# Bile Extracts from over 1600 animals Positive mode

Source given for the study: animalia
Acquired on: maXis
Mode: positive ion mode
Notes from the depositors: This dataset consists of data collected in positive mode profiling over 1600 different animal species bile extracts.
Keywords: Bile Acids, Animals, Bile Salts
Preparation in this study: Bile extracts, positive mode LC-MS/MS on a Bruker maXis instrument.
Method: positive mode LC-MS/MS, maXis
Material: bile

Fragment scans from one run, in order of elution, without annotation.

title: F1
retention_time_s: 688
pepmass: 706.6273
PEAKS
• 706.629 — 100
• 184.067 — 24
• 184.040 — 7
• 703.655 — 5
• 181.071 — 5
• 627.470 — 5

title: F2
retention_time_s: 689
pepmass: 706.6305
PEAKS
• 706.628 — 100
• 184.073 — 35

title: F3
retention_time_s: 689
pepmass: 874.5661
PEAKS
• 226.949 — 100
• 158.962 — 94
• 670.621 — 43
• 671.606 — 19
• 671.501 — 7
• 808.549 — 7
• 672.609 — 6
• 218.924 — 6
• 226.829 — 5
• 158.927 — 5
• 645.594 — 5
• 190.052 — 5
• 706.630 — 4
• 810.579 — 4

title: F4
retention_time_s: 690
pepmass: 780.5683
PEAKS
• 644.595 — 100
• 645.591 — 34
• 646.594 — 10
• 708.622 — 3
• 644.413 — 3
• 162.999 — 2
• 157.083 — 1
• 647.608 — 1
• 645.418 — 1
• 575.466 — 1
• 146.984 — 1
• 599.484 — 1
• 671.581 — 1
• 146.969 — 1

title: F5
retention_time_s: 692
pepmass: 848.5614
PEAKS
• 158.965 — 100
• 226.949 — 76
• 644.590 — 42
• 645.598 — 30
• 646.606 — 7
• 670.619 — 5
• 708.631 — 5
• 845.644 — 5
• 646.508 — 4
• 146.981 — 3
• 677.534 — 3
• 137.124 — 3
• 177.084 — 3
• 645.482 — 3

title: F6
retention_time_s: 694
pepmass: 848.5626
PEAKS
• 158.964 — 100
• 226.949 — 77
• 644.599 — 61
• 645.592 — 26
• 159.966 — 7
• 646.615 — 5
• 226.099 — 4
• 160.036 — 3
• 646.561 — 3
• 227.952 — 3
• 228.946 — 3

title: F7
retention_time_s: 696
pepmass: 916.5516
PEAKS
• 226.951 — 100
• 158.964 — 35
• 644.598 — 15
• 294.939 — 11
• 645.594 — 8
• 227.954 — 5
• 645.544 — 4
• 158.930 — 3
• 228.954 — 3
• 646.526 — 2
• 644.496 — 2
• 152.040 — 2
• 850.663 — 2
• 294.169 — 2

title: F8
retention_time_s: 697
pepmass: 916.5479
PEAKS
• 226.951 — 100
• 158.964 — 31
• 644.590 — 12
• 294.931 — 8
• 645.601 — 8
• 645.567 — 5
• 644.498 — 2
• 227.957 — 2
• 852.695 — 2
• 295.946 — 1
• 850.651 — 1
• 849.657 — 1
• 708.656 — 1
• 158.912 — 1

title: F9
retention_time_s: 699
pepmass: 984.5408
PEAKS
• 226.952 — 100
• 158.964 — 27
• 644.601 — 11
• 294.942 — 9
• 362.929 — 8
• 355.069 — 8
• 299.065 — 8
• 356.070 — 7
• 223.066 — 6
• 359.023 — 6
• 227.950 — 5
• 430.098 — 5
• 371.098 — 4
• 429.089 — 4

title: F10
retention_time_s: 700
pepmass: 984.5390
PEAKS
• 226.950 — 100
• 158.964 — 29
• 294.937 — 11
• 355.069 — 11
• 644.591 — 7
• 645.614 — 4
• 645.559 — 4
• 371.100 — 4
• 227.957 — 3
• 362.928 — 3
• 359.024 — 3
• 270.982 — 3
• 361.032 — 3
• 356.066 — 3

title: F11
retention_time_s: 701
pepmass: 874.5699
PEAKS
• 226.952 — 100
• 158.963 — 99
• 670.602 — 35
• 671.620 — 22
• 808.583 — 22
• 146.985 — 20
• 625.500 — 12
• 670.525 — 10
• 749.523 — 10
• 644.606 — 8
• 749.472 — 8
• 432.929 — 7
• 750.503 — 7
• 270.972 — 7

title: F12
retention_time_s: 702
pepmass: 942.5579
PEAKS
• 226.951 — 100
• 158.963 — 28
• 670.608 — 13
• 294.932 — 9
• 671.613 — 8
• 749.488 — 7
• 227.960 — 6
• 625.515 — 5
• 809.592 — 5
• 808.533 — 5
• 626.534 — 5
• 808.580 — 4
• 644.601 — 4
• 146.984 — 3

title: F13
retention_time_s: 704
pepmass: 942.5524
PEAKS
• 226.951 — 100
• 158.962 — 38
• 670.613 — 18
• 808.598 — 7
• 749.508 — 7
• 671.619 — 6
• 625.507 — 6
• 294.935 — 5
• 146.982 — 4
• 672.596 — 3
• 465.331 — 3
• 294.906 — 3
• 626.497 — 3
• 465.122 — 3

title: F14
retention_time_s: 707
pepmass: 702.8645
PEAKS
• 226.951 — 100
• 158.962 — 33
• 184.073 — 20
• 362.927 — 13
• 294.928 — 6
• 430.900 — 4
• 227.955 — 3
• 700.619 — 3
• 304.990 — 2
• 700.681 — 2
• 176.983 — 2
• 226.883 — 2
• 421.202 — 2
• 200.921 — 2

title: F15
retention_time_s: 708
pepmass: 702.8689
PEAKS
• 226.953 — 100
• 158.964 — 36
• 184.077 — 30
• 294.940 — 12
• 362.932 — 11
• 227.958 — 8
• 430.911 — 8
• 185.082 — 6
• 162.052 — 5
• 158.916 — 4
• 294.006 — 3
• 700.646 — 3
• 565.005 — 3
• 216.930 — 3

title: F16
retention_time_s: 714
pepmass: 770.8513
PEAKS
• 226.949 — 100
• 362.921 — 18
• 158.964 — 12
• 329.245 — 11
• 430.914 — 9
• 485.309 — 7
• 227.948 — 7
• 294.926 — 7
• 706.628 — 5
• 200.954 — 4
• 261.152 — 4
• 329.206 — 3
• 486.284 — 3
• 355.174 — 3

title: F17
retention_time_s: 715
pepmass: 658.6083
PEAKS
• 658.601 — 100
• 226.944 — 8
• 296.136 — 4
• 260.907 — 4
• 556.969 — 4
• 249.914 — 4
• 278.276 — 4
• 377.179 — 4

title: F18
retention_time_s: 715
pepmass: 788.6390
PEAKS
• 184.071 — 100
• 720.640 — 60
• 721.659 — 21
• 721.608 — 19
• 720.547 — 17
• 226.944 — 16
• 722.649 — 16
• 270.970 — 9
• 158.964 — 8
• 312.035 — 8
• 244.973 — 8
• 311.004 — 7
• 135.003 — 7
• 257.102 — 7

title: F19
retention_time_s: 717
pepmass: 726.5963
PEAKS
• 658.607 — 100
• 659.613 — 49
• 685.431 — 15
• 542.486 — 14
• 686.433 — 10
• 659.524 — 10
• 660.616 — 10
• 666.492 — 8
• 543.492 — 7
• 667.485 — 5
• 226.951 — 4
• 158.961 — 4
• 658.424 — 4
• 666.437 — 3

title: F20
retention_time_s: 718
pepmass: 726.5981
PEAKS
• 658.617 — 100
• 659.612 — 62
• 660.616 — 18
• 542.494 — 17
• 685.438 — 16
• 658.482 — 11
• 686.437 — 9
• 543.502 — 8
• 659.518 — 7
• 666.499 — 6
• 146.980 — 5
• 667.455 — 4
• 135.000 — 4
• 661.623 — 4

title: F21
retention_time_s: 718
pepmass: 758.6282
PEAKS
• 688.622 — 100
• 690.634 — 86
• 691.641 — 47
• 689.632 — 37
• 184.074 — 20
• 692.648 — 16
• 691.551 — 11
• 690.481 — 11
• 689.532 — 8
• 158.964 — 7
• 322.257 — 6
• 689.476 — 6
• 690.379 — 5
• 416.968 — 5

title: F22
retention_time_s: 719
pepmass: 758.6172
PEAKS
• 690.636 — 100
• 688.621 — 64
• 689.617 — 46
• 691.640 — 44
• 184.071 — 16
• 692.657 — 9
• 692.629 — 9
• 226.950 — 7
• 688.517 — 5
• 691.458 — 5
• 689.527 — 4
• 712.615 — 4
• 200.954 — 3
• 710.527 — 3

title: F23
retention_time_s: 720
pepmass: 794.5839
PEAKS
• 658.607 — 100
• 659.618 — 41
• 658.521 — 14
• 660.616 — 6
• 542.481 — 5
• 146.984 — 5
• 666.477 — 5
• 725.573 — 4
• 725.535 — 4
• 659.517 — 3
• 226.946 — 3
• 390.879 — 3
• 615.506 — 3
• 722.692 — 3

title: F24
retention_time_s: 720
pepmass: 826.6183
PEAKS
• 690.634 — 100
• 688.624 — 74
• 691.643 — 53
• 689.623 — 38
• 692.631 — 10
• 688.509 — 7
• 690.470 — 6
• 689.506 — 6
• 672.625 — 5
• 264.270 — 4
• 184.075 — 4
• 542.259 — 4
• 646.598 — 4
• 691.484 — 4

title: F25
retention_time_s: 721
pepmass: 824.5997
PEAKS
• 690.628 — 100
• 688.618 — 70
• 689.626 — 48
• 691.643 — 35
• 692.615 — 7
• 690.459 — 7
• 685.636 — 5
• 226.950 — 4
• 688.423 — 4
• 691.534 — 3
• 543.263 — 3
• 690.062 — 3
• 685.562 — 3
• 641.509 — 3

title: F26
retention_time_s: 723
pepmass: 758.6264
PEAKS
• 690.638 — 100
• 688.622 — 53
• 691.640 — 43
• 689.626 — 31
• 692.650 — 10
• 184.072 — 8
• 690.383 — 2
• 216.926 — 2
• 711.613 — 2
• 690.289 — 2
• 712.574 — 2
• 688.386 — 2
• 692.560 — 2
• 710.575 — 1

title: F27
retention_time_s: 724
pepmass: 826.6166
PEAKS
• 690.640 — 100
• 688.628 — 66
• 691.636 — 44
• 689.629 — 28
• 692.615 — 7
• 692.648 — 6
• 226.950 — 5
• 693.659 — 5
• 658.620 — 4
• 690.493 — 4
• 158.968 — 4
• 191.028 — 4
• 659.636 — 3
• 542.479 — 3

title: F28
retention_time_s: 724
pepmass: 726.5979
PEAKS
• 658.613 — 100
• 659.619 — 54
• 660.619 — 14
• 659.501 — 5
• 685.416 — 4
• 542.482 — 4
• 660.547 — 3
• 666.460 — 2
• 658.390 — 2
• 685.315 — 2
• 660.490 — 2
• 661.608 — 2
• 226.958 — 2
• 686.446 — 2

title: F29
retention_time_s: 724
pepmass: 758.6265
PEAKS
• 690.636 — 100
• 688.623 — 51
• 691.647 — 45
• 689.628 — 28
• 184.073 — 23
• 692.648 — 8
• 688.503 — 8
• 692.548 — 4
• 690.468 — 4
• 226.949 — 3
• 690.426 — 3
• 689.490 — 3
• 710.567 — 3
• 693.645 — 2

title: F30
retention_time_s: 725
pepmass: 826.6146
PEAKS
• 690.633 — 100
• 688.622 — 65
• 691.642 — 48
• 689.627 — 22
• 689.581 — 14
• 691.562 — 12
• 692.648 — 12
• 690.542 — 11
• 184.069 — 10
• 692.605 — 6
• 226.947 — 6
• 158.969 — 6
• 690.428 — 5
• 824.516 — 5

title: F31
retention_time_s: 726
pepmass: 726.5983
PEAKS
• 658.609 — 100
• 659.613 — 44
• 660.626 — 10
• 542.492 — 6
• 666.479 — 3
• 685.438 — 2
• 658.379 — 2
• 667.451 — 2
• 146.978 — 2
• 661.620 — 2
• 543.497 — 1
• 659.437 — 1
• 660.483 — 1
• 659.384 — 1

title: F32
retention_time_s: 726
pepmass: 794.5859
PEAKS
• 658.613 — 100
• 659.616 — 47
• 660.611 — 10
• 659.489 — 4
• 725.554 — 4
• 666.487 — 3
• 543.497 — 2
• 661.614 — 2
• 613.512 — 2
• 542.504 — 2
• 542.243 — 2
• 146.982 — 1
• 667.441 — 1
• 351.190 — 1

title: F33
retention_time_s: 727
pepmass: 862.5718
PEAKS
• 158.965 — 100
• 226.951 — 82
• 658.611 — 44
• 659.610 — 19
• 660.635 — 8
• 542.498 — 8
• 725.540 — 7
• 666.437 — 6
• 794.531 — 5
• 658.519 — 5
• 666.499 — 5
• 798.508 — 5
• 226.888 — 4
• 659.508 — 4

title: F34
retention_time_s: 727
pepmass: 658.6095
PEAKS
• 658.609 — 100

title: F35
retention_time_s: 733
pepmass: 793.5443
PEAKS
• 542.490 — 100
• 666.486 — 95
• 725.558 — 78
• 226.953 — 50
• 667.490 — 50
• 543.494 — 42
• 658.612 — 37
• 726.563 — 31
• 146.982 — 31
• 184.076 — 25
• 659.607 — 18
• 727.576 — 13
• 668.493 — 12
• 200.953 — 11

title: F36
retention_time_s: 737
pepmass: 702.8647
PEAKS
• 184.072 — 100
• 226.951 — 51
• 362.923 — 12
• 158.963 — 6
• 430.915 — 6
• 185.074 — 5
• 294.938 — 3
• 227.955 — 3
• 362.860 — 1
• 200.952 — 1
• 566.897 — 1
• 498.880 — 1

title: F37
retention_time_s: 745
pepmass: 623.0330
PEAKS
• 540.007 — 100
• 623.033 — 88
• 477.988 — 44
• 558.021 — 28
• 393.970 — 24
• 455.990 — 23
• 475.996 — 20
• 413.971 — 18
• 331.950 — 15
• 415.967 — 13
• 541.008 — 13
• 351.957 — 11
• 457.985 — 10
• 329.954 — 9

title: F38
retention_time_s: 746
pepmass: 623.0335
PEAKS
• 540.006 — 100
• 623.036 — 88
• 477.989 — 40
• 558.017 — 31
• 393.972 — 26
• 475.992 — 22
• 415.972 — 18
• 455.980 — 18
• 541.010 — 16
• 413.978 — 14
• 331.956 — 12
• 351.952 — 10
• 269.936 — 9
• 457.986 — 7

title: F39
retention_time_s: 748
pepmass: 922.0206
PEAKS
• 922.013 — 100
• 301.140 — 18
• 184.070 — 7
• 302.147 — 6
• 789.993 — 6
• 838.164 — 4
• 565.963 — 4
• 536.813 — 4
• 337.280 — 3
• 104.110 — 3
• 173.140 — 3
• 698.987 — 3

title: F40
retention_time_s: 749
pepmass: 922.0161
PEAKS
• 922.016 — 100
• 301.142 — 37
• 302.140 — 11
• 297.237 — 4
• 790.000 — 4
• 392.886 — 4
• 677.970 — 4
• 227.104 — 4
• 624.810 — 4
• 916.239 — 4
• 216.927 — 3
• 577.258 — 3
• 153.103 — 3
• 398.174 — 3

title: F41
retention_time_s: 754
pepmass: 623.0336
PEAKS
• 540.006 — 100
• 623.033 — 93
• 477.989 — 40
• 558.016 — 34
• 475.992 — 24
• 393.972 — 23
• 455.987 — 22
• 415.971 — 16
• 413.977 — 14
• 331.955 — 13
• 351.961 — 11
• 541.015 — 9
• 289.942 — 8
• 457.980 — 7

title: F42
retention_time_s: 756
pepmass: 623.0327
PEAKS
• 623.031 — 100
• 540.008 — 99
• 477.988 — 39
• 558.019 — 35
• 475.996 — 24
• 393.970 — 20
• 455.985 — 18
• 413.976 — 16
• 415.972 — 14
• 331.952 — 12
• 541.008 — 12
• 351.958 — 7
• 289.946 — 7
• 457.980 — 6

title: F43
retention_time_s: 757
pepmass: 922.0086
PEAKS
• 922.016 — 100
• 301.141 — 35
• 184.072 — 7
• 302.143 — 6
• 789.979 — 3
• 342.165 — 3
• 622.013 — 3
• 773.858 — 3
• 319.158 — 3
• 328.953 — 3
• 670.278 — 3
• 209.059 — 3
• 301.089 — 2
• 302.105 — 2

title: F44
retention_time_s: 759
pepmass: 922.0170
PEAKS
• 922.017 — 100
• 301.137 — 27
• 622.021 — 4
• 302.147 — 3
• 789.984 — 3
• 919.303 — 2
• 683.099 — 2
• 135.921 — 2
• 171.094 — 2
• 301.072 — 2
• 307.367 — 2
• 644.013 — 2
• 175.052 — 2
• 120.081 — 2

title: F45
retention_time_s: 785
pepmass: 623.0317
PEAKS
• 540.006 — 100
• 623.032 — 91
• 477.989 — 43
• 558.018 — 36
• 475.994 — 29
• 393.971 — 26
• 455.986 — 22
• 415.972 — 17
• 413.974 — 17
• 331.952 — 11
• 541.005 — 11
• 351.959 — 9
• 457.982 — 9
• 289.944 — 8

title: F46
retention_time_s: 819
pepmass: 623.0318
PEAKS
• 540.005 — 100
• 623.030 — 88
• 477.987 — 36
• 558.019 — 31
• 393.970 — 24
• 475.991 — 23
• 455.986 — 19
• 413.979 — 14
• 415.971 — 13
• 331.953 — 13
• 351.958 — 13
• 541.009 — 12
• 457.985 — 6
• 289.942 — 6
